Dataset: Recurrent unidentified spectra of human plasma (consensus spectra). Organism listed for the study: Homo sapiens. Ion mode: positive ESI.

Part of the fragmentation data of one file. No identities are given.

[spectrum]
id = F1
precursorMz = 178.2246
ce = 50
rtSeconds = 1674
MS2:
51.9401|27
54.9376|15
55.9345|24
55.9454|35
56.9649|64
68.0495|74
68.9428|100
69.0448|34
79.0543|17
86.9532|15
92.9666|19
95.0604|52
96.0444|15
96.9376|17
109.9692|15
110.9771|27
114.9481|15
127.9798|23
132.9587|84
145.9904|21
155.9746|22
172.9523|22

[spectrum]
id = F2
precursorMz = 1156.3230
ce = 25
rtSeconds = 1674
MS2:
86.0951|37
104.1058|15
184.0700|9
198.0859|20
362.1726|6
478.3275|82
479.3309|18
490.2931|13
490.7949|6
502.3275|100
503.3310|23
521.3009|4
575.5020|24
576.5054|8
637.4217|9
637.9231|5
649.4214|28
649.9231|19
650.4246|4
777.5416|50
778.0433|47
778.5448|17

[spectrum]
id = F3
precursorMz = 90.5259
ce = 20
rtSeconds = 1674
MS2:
56.9648|18
60.0445|8
70.0651|4
72.0808|100
73.0841|3
88.0232|5

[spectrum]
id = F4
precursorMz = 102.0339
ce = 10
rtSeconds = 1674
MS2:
56.9649|7
60.0445|71
61.0285|3
70.0128|20
79.0180|100
88.0233|12
91.0277|2
102.0341|6

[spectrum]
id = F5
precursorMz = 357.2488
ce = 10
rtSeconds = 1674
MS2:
184.0734|100
235.0645|3
253.0745|14
255.0906|22
262.2531|13
264.2686|27
265.2525|15
265.2702|4
293.9224|7
316.2136|3
316.2337|26
316.7354|7
316.9943|3
317.1076|3
317.1788|45
333.9163|3
335.0049|7
335.1165|44
335.1893|72
339.2896|11
353.1270|75
357.2487|29

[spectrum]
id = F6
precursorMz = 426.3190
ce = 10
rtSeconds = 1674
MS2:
315.1791|2
335.1664|2
343.1937|1
344.2430|2
345.2094|10
346.2130|2
362.8853|2
385.2799|20
385.3458|16
385.7815|9
386.0435|7
386.2837|2
386.3497|2
404.0543|3
405.2956|2
405.7952|7
406.2477|2
406.3030|7
406.7479|13
406.7763|3
406.8029|2
426.3183|100

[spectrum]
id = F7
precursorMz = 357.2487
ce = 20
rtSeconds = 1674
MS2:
57.0700|4
71.0857|4
72.0810|18
95.0856|5
184.0734|100
185.0770|5
236.2373|5
241.0022|6
253.0748|14
255.0904|12
262.2530|14
264.2686|32
265.2532|6
265.2709|6
311.2945|8
316.2344|8
317.1788|30
335.1165|21
335.1892|41
339.2895|5
353.1272|35
357.2484|9

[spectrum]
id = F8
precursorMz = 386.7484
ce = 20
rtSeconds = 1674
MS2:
184.0734|100
232.9283|9
279.1361|21
280.1449|27
281.1422|7
286.1439|10
293.1520|10
294.1606|11
345.2102|40
346.2135|8
357.2294|82
357.2492|11
357.7306|31
358.2284|25
362.8861|6
366.2348|13
366.7358|7
367.2336|5
375.2407|6
377.7419|15
378.2443|6
378.7418|5

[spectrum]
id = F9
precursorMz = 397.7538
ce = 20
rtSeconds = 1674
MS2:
271.1539|4
317.1787|24
318.1821|4
319.1949|2
335.1893|3
348.2434|3
357.2489|100
357.7505|29
358.2053|3
377.7622|22
378.2639|7

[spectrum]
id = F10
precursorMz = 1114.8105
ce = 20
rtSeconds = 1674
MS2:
86.0918|20
104.1025|19
184.0690|6
198.0847|15
478.3258|9
492.4743|11
493.4785|3
502.3260|13
503.3288|2
575.5011|4
607.9066|4
649.4200|3
736.0273|100
736.5291|74
737.0308|22
772.5827|4
777.5403|30
778.0421|21
778.5434|7
869.0738|6
869.5757|5
1114.8092|60

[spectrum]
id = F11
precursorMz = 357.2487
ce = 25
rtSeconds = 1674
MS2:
57.0701|6
71.0857|7
72.0811|33
81.0700|6
83.0856|5
86.0966|10
95.0857|8
184.0734|100
185.0768|5
222.9912|6
236.2372|7
241.0018|11
253.0744|12
255.0905|14
262.2530|11
264.2686|29
311.2942|13
317.1788|29
335.1167|14
335.1892|41
348.2435|5
353.1271|24

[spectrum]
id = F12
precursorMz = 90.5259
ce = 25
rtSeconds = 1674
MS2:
56.9648|23
60.0445|6
65.0387|4
70.0652|7
72.0809|100
73.0842|3
88.0232|4

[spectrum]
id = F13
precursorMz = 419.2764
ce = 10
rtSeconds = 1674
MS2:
319.1941|5
337.2045|4
360.2206|1
398.7615|41
399.2632|16
399.7657|4
419.2775|100

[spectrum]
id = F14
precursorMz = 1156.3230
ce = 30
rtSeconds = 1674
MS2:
72.0798|5
86.0912|8
86.0955|45
104.1037|11
184.0706|14
198.0863|22
362.1730|9
419.2540|5
443.2542|7
478.2607|5
478.3276|83
479.3311|18
490.2934|5
502.2591|5
502.3277|100
503.3311|23
521.3014|6
575.5021|25
576.5055|8
649.4216|8
649.9232|6
796.5154|6

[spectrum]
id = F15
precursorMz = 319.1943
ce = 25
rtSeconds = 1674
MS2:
56.9645|2
319.1944|100

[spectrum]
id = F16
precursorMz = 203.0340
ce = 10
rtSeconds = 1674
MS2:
84.9596|4
111.9684|4
112.9668|6
121.9577|4
133.9744|5
143.9968|54
152.9948|9
153.9932|7
161.9873|10
162.0074|100
162.9844|15
179.0609|10
179.9204|7
179.9805|13
180.0179|12
180.9309|4
180.9781|9
180.9950|19
181.0564|23
185.0235|24
198.9679|10
203.0344|8

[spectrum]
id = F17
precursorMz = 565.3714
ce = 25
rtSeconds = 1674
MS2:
57.0696|1
67.0539|2
71.0853|2
81.0695|2
86.0962|5
89.0593|2
95.0852|2
104.1067|5
133.0856|2
178.2306|1
184.0729|3
319.1950|3
337.2047|3
502.3300|6
503.3320|2
504.3426|1
506.3601|3
565.3719|100

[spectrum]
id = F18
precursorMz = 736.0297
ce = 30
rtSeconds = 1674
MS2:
72.0800|8
81.0691|11
86.0956|100
89.0589|10
95.0847|12
104.1062|18
133.0851|9
184.0726|43
444.2185|14
448.7814|17
474.4665|28
475.4700|8
478.3287|66
479.3321|14
492.4770|28
493.4805|8
502.3287|85
503.3320|19
575.5032|34
576.5065|10
607.9095|11
654.4166|16

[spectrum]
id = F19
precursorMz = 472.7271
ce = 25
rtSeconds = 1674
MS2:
86.0964|17
89.0597|20
95.0855|15
133.0858|18
315.1801|46
319.1943|100
320.1979|13
328.8879|11
337.2049|95
338.2083|14
360.2210|22
387.9613|94
389.9564|20
405.9718|41
410.9773|11
443.1250|46
445.1204|12
449.1974|46
455.1864|23
461.1355|58
462.1386|12
463.1316|13

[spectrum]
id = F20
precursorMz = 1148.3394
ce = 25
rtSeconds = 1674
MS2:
86.0923|19
104.1028|7
146.9776|6
184.0695|100
185.0732|4
198.0853|8
478.3261|24
479.3288|3
502.3261|56
503.3289|12
575.5005|9
597.4825|10
638.4488|7
697.5241|5
721.4757|11
758.5685|13
759.5710|4
769.5485|5
770.0548|4
780.5474|21
781.5494|7
1148.3319|3

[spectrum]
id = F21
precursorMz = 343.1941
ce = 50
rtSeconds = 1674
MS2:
56.9650|100
57.0699|4
74.9754|4
97.9676|5
105.0013|5
110.9753|3
111.9832|4
115.9782|7
123.0118|11
128.9860|9
129.9938|12
133.9887|4
137.0275|8
141.0224|6
146.9966|7
148.0044|10
155.0381|5
171.0329|5
183.0329|9
193.0537|4
211.0644|5
343.1942|4

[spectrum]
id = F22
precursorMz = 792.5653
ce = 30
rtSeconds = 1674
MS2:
86.0937|78
89.0570|15
95.0828|9
104.1044|9
133.0833|11
184.0709|100
185.0745|10
362.1730|8
443.2545|8
478.3278|73
479.3311|21
502.3279|96
503.3313|33
504.3433|77
505.3478|21
506.3589|57
507.3627|17
522.3093|12
522.8108|8
575.5024|24
576.5059|10
605.5498|18

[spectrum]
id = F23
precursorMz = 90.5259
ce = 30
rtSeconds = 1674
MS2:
56.9648|39
57.0573|2
57.9348|3
60.0444|5
65.0387|7
70.0652|11
72.0808|100
73.0842|3
88.0232|3

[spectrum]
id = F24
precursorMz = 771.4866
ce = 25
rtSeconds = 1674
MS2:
104.1073|1
184.0734|9
771.4863|100

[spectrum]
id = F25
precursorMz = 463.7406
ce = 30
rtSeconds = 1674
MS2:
67.0536|13
81.0695|24
86.0961|74
95.0853|28
109.1008|13
163.0152|12
184.0731|38
232.8899|13
250.9004|20
292.9042|48
310.9148|63
328.9258|15
341.1984|25
351.9778|63
359.2086|16
369.9880|34
425.1519|99
426.1552|14
440.7372|30
443.1626|100
443.2565|14
449.1521|25

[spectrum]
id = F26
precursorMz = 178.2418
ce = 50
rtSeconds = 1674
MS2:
54.0338|24
55.9344|23
56.0495|25
56.9647|29
67.0543|31
68.0496|100
68.9428|58
69.0448|47
70.0652|40
79.0541|22
91.0543|27
95.0605|78
96.0443|21
108.0808|35
109.0760|25
110.0712|30
114.9482|37
132.9587|28
135.0917|43
137.0820|21
137.1073|21
172.9524|33

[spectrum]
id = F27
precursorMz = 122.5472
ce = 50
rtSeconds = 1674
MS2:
56.9646|100
70.0126|8
79.0179|20

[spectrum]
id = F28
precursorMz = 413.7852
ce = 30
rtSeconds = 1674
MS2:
71.0858|6
86.0967|47
89.0599|10
121.0650|6
133.0859|5
163.0156|6
165.0911|8
184.0734|32
271.1542|15
301.1412|9
317.1789|6
319.1943|29
320.1980|12
321.2102|48
322.2132|7
335.1887|17
337.2054|29
338.2085|12
339.2208|100
340.2244|18
341.2367|16
362.2364|12

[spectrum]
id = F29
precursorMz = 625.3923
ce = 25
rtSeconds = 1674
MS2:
89.0598|1
104.1071|2
121.0648|1
133.0860|1
184.0734|3
283.2629|1
357.2496|1
585.3849|1
625.3926|100

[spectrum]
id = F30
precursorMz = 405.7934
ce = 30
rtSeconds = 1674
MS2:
86.0964|23
93.0698|12
95.0855|5
104.1069|9
184.0733|16
198.9678|13
216.9785|5
240.0308|14
253.1572|7
258.0413|10
264.2685|22
323.2259|7
341.2364|20
376.2749|100
376.7766|38
377.2781|6
385.2801|84
385.7819|33
386.2831|5
396.7880|18
397.2900|7
405.7935|13

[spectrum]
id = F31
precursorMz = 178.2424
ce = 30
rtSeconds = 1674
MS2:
56.9648|19
68.0495|9
68.9428|13
92.9666|17
95.0605|23
96.8962|12
96.9377|21
109.9693|67
114.9482|52
127.9798|100
132.9588|38
137.0822|38
137.9229|14
137.9642|19
145.9900|10
150.0661|9
150.9959|20
154.9416|16
155.0002|10
155.9334|18
155.9748|22
172.9522|28

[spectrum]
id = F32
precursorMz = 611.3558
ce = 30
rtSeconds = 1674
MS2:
57.0332|7
57.0697|18
71.0854|23
85.1010|15
86.0963|12
89.0596|9
91.0570|4
95.0851|3
104.1065|4
133.0854|6
184.0731|7
233.0697|9
239.0948|5
251.0800|3
277.0959|10
299.0617|4
303.1116|4
311.2938|6
355.0697|6
356.0704|8
567.3194|4
611.3551|100

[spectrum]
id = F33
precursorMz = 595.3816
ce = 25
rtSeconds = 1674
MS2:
57.0700|1
81.0701|1
86.0965|2
104.1071|2
184.0736|11
262.2527|1
264.2682|1
313.2729|1
321.2107|1
335.1162|2
478.3290|3
595.3819|100

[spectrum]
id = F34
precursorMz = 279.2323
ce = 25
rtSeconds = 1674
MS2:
67.0544|15
80.9480|70
81.0700|34
90.9768|33
95.0857|36
109.1013|18
123.1169|17
137.1326|15
149.0234|20
174.9008|25
184.0734|19
192.9113|92
210.9219|100
215.9273|98
233.0699|36
233.9378|68
238.1341|31
238.9432|15
239.1420|45
248.1469|12
251.0805|25
279.2321|52

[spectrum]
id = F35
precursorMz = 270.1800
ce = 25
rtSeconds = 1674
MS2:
89.0598|47
93.0700|9
121.0649|92
133.0861|13
165.0910|27
183.0441|19
188.9185|39
201.0546|41
204.9333|8
206.9291|100
224.0706|9
224.8990|15
224.9398|96
228.2326|7
229.0496|25
229.9451|18
230.1227|10
239.1276|13
247.0606|10
247.9557|16
250.1340|34
259.1397|7

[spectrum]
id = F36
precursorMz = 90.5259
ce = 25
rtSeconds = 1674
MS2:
56.9649|85
57.0573|2
57.9349|10
60.0445|21
65.0387|3
70.0653|7
72.0809|100
73.0842|4
74.9755|5
77.0129|9
84.9458|3
86.0182|6
88.0043|22
88.0232|22

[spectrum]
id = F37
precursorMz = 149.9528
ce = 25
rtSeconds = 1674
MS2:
51.9401|11
60.0446|10
65.0388|6
67.0292|6
67.9350|50
88.0233|12
93.0701|7
97.0285|37
105.9631|100
107.9600|65
108.9044|49
108.9610|14
121.0285|30
121.0395|7
121.0648|9
126.9721|53
132.1020|7
134.0125|7
135.1045|7
138.0342|11
140.0299|43
144.9826|38

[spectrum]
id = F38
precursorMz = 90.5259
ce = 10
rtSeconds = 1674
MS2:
56.9648|26
60.0444|22
72.0808|100
88.0232|14

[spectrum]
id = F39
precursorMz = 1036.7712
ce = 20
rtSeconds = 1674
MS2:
57.0649|9
71.0806|15
73.0600|11
83.0807|4
85.0964|13
87.0393|18
89.0549|100
97.0964|9
111.1121|6
117.0864|21
131.0657|9
133.0813|94
161.1128|9
175.0921|8
177.1078|47
219.1185|4
221.1341|13
265.1607|4
297.3112|5
341.3378|13
385.3643|9
1036.7697|6

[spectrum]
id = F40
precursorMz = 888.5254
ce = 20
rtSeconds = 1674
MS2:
86.0967|11
104.1072|9
184.0735|6
242.0088|7
260.0194|7
285.9986|100
304.0091|16
327.0251|7
502.3291|70
503.3325|11
504.3442|7
506.3604|50
507.3641|6
558.2488|24
562.2808|7
580.2907|13
603.5343|5
661.4706|4
746.4260|4
842.5190|3
844.5353|9
888.5261|17

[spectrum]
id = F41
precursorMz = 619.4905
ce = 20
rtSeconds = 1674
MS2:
71.0854|2
86.0962|1
87.0439|1
89.0598|8
104.1070|5
133.0859|7
134.0890|1
165.0908|2
177.1123|3
184.0733|39
250.2526|1
264.2688|10
265.2724|2
277.2165|2
282.2798|1
292.2352|2
337.2347|1
339.2505|41
340.2543|3
357.2482|2
600.6093|1
619.4914|100

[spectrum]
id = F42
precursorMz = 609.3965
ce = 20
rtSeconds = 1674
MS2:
57.0332|4
57.0695|7
71.0854|12
72.0804|2
85.1009|10
86.0961|7
95.0852|1
99.1165|1
104.1068|7
133.0858|2
184.0731|9
239.0953|4
283.2633|3
299.0618|3
319.1947|3
337.2052|2
355.0697|20
478.3292|8
479.3331|5
502.3302|4
503.3331|2
609.3990|100

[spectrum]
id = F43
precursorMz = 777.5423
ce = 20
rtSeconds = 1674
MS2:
86.0946|5
184.0716|7
362.1736|2
478.3281|44
479.3315|9
490.2937|11
490.7954|5
502.2593|1
502.3281|45
503.3316|11
504.3365|1
509.3014|1
521.3018|2
575.5026|14
576.5059|4
637.4222|9
637.9237|6
638.4258|2
649.4220|33
649.9237|23
650.4253|7
777.5417|100

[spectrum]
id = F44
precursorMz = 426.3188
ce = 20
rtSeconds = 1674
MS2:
315.1797|2
334.1693|2
335.1661|2
339.2204|2
345.2096|19
346.2129|5
347.2244|1
362.8853|2
363.2203|2
385.2798|30
385.3456|14
385.7814|13
386.0436|9
386.2362|2
386.2834|3
386.3492|2
404.0543|3
405.7937|7
406.3031|17
406.8047|7
417.3151|3
426.3187|100

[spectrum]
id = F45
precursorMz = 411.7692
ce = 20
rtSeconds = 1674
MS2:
86.0962|4
319.1944|87
320.1977|15
321.2098|10
321.2279|4
337.2049|100
338.2083|18
339.2209|26
340.2240|4
343.1942|5
355.2156|2
360.2209|25
361.2242|4
362.2360|5
411.7690|2

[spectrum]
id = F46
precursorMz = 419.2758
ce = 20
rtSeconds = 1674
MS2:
313.2047|5
319.1942|100
320.1975|16
337.2047|46
338.2081|8
360.2208|19
361.2243|4
398.7618|49
399.2636|20
399.7654|4
419.2781|49

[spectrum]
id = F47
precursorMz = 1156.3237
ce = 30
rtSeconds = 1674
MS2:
71.0728|9
72.0807|10
86.0963|100
87.0996|4
95.0854|4
104.1069|25
184.0733|21
198.0889|35
362.1748|9
443.2559|5
478.2623|4
478.3292|74
479.3327|16
490.2949|5
502.2608|4
502.3292|91
503.3325|21
521.3027|6
575.5034|23
576.5069|8
649.4229|10
649.9246|7

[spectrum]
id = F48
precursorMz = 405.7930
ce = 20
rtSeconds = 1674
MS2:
319.1945|2
341.2371|5
376.2750|5
385.2801|100
385.7818|41
386.2835|7
405.7934|15

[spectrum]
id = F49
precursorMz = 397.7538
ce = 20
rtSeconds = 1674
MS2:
86.0964|5
184.0731|61
262.2527|19
263.2558|3
264.2687|10
295.1938|2
313.2048|5
317.1785|100
318.1821|17
319.1946|13
335.1895|11
336.1927|2
337.2049|8
345.2097|2
348.2440|3
357.2487|65
357.7507|16
358.2048|4
366.2544|3
377.7620|5

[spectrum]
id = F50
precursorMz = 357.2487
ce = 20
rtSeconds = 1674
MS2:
72.0807|4
86.0964|3
184.0734|28
252.8957|5
264.2685|6
269.9102|4
270.9069|8
310.9013|2
317.1787|100
333.9167|3
335.1892|54
348.2432|4
353.1991|4
357.2495|6

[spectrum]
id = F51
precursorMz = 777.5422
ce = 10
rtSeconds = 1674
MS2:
478.3285|2
502.3281|2
649.4217|2
649.9233|1
777.5419|100

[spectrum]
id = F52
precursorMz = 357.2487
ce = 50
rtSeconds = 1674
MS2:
56.9648|34
57.0699|9
67.0543|11
69.0699|11
72.0808|30
79.0541|10
81.0698|12
82.0650|8
86.0965|44
91.0572|15
93.0698|13
95.0855|11
104.1070|17
172.9520|8
180.9574|12
184.0732|31
198.9678|47
216.9784|30
236.2373|13
264.2687|11
317.1787|100
335.1891|56

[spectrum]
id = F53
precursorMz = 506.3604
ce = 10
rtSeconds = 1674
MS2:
465.3262|1
482.7354|1
506.3603|100

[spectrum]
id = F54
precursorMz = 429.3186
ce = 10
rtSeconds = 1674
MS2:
271.1535|1
411.3107|1
429.3183|100

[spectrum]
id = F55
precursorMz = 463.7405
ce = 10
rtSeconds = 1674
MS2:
351.9777|1
382.2251|2
398.8319|2
423.2517|5
425.1508|1
440.7380|1
443.1620|1
463.7405|100

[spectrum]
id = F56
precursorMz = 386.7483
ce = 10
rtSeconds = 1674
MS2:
184.0734|12
280.1440|4
345.2113|6
357.2297|57
357.7311|24
358.2285|18
366.2350|83
366.7361|40
367.2337|27
375.2404|100
375.7417|45
376.2389|33
377.7414|6
378.2435|4
378.7416|3
386.7480|33

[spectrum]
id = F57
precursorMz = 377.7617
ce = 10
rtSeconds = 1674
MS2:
355.2154|1
357.2486|55
357.7501|19
358.2513|3
377.7620|100

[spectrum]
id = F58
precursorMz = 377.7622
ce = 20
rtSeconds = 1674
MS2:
313.2050|5
348.2436|12
348.7452|4
357.2488|100
357.7504|36
358.2517|6
368.7570|2
377.7622|18

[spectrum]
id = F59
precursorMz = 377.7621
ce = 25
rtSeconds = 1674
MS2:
86.0961|4
93.0696|2
184.0731|4
236.2372|3
240.0305|2
295.1943|3
313.2050|15
314.2083|2
331.2155|4
336.2207|2
337.2043|2
348.2436|60
348.7452|21
349.2467|4
355.2152|2
357.2488|100
357.7504|36
358.2517|6
368.7569|13
369.2586|5
377.7621|21

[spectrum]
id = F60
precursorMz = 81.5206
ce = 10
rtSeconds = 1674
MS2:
54.0339|16
56.9649|100
79.0178|5

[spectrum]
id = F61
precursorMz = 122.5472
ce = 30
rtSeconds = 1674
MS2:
56.9649|100
61.0074|23
70.0127|71
79.0180|18
102.0341|3

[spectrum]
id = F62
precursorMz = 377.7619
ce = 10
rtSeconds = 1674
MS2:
313.2049|3
336.2209|2
357.2488|100
357.7503|37
358.2516|6
366.2541|2
377.7621|21

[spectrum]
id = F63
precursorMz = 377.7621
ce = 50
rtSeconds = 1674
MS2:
57.0695|9
67.0539|15
79.0539|18
81.0695|12
82.0648|8
86.0961|54
93.0695|20
95.0852|9
104.1066|31
150.0373|8
172.9520|16
180.9570|22
184.0730|20
198.9676|100
216.9782|58
221.9837|15
236.2370|34
240.0306|13
258.0412|12
264.2684|15
313.2049|33
331.2155|9
